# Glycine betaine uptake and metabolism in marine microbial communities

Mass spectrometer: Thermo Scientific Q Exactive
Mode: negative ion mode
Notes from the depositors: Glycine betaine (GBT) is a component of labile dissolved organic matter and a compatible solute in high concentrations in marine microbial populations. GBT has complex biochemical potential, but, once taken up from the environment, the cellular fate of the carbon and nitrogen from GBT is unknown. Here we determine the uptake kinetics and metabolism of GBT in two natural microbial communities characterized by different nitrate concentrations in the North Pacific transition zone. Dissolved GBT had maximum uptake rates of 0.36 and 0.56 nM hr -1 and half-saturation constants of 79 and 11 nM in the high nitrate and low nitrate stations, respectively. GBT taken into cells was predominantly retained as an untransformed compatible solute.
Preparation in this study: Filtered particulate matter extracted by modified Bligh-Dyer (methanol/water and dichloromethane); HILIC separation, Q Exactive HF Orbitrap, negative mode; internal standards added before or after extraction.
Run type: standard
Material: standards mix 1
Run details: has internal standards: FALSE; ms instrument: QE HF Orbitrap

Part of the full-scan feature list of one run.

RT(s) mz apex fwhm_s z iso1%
612 101.023 2.5e5 17 - -
612 95.024 2.4e5 7 - -
612 122.035 2.3e5 12 - -
612 138.066 2.2e5 20 - -
612 97.040 2.1e5 8 - -
612 110.035 1.9e5 18 - -
612 405.097 1.3e5 21 - -
613 65.013 7.7e5 5 - -
613 82.040 5.4e5 4 - -
613 68.013 4.2e5 22 - -
613 82.029 4.1e5 8 - -
613 74.023 2.0e5 26 - -
615 222.098 2.7e5 12 - -
615 61.010 1.4e5 7 - -
615 115.003 8.5e4 7 - -
618 115.039 1.4e5 70 - -
619 315.024 1.9e5 19 - -
620 145.051 7.4e5 9 - -
620 148.051 3.1e5 6 - -
620 404.557 3.1e5 25 - -
620 114.019 2.0e5 46 - -
620 107.024 1.6e5 10 - -
620 140.965 1.0e5 7 - -
621 121.028 5.1e5 79 - -
622 60.869 6.7e5 18 - -
622 830.092 2.4e5 13 - -
622 393.535 1.7e5 40 - -
622 446.111 1.1e5 6 - -
623 248.700 4.7e5 15 - -
623 344.036 4.0e5 22 - -
623 60.979 2.6e5 17 - -
623 134.046 2.5e5 12 - -
623 87.019 1.6e5 16 - -
623 352.549 1.4e5 6 - -
623 135.944 1.1e5 15 - -
624 414.540 3.4e5 17 2 43
625 117.019 7.9e4 11 - -
625 404.057 9.1e5 17 - -
625 131.035 5.4e5 4 - -
625 105.045 5.2e5 4 - -
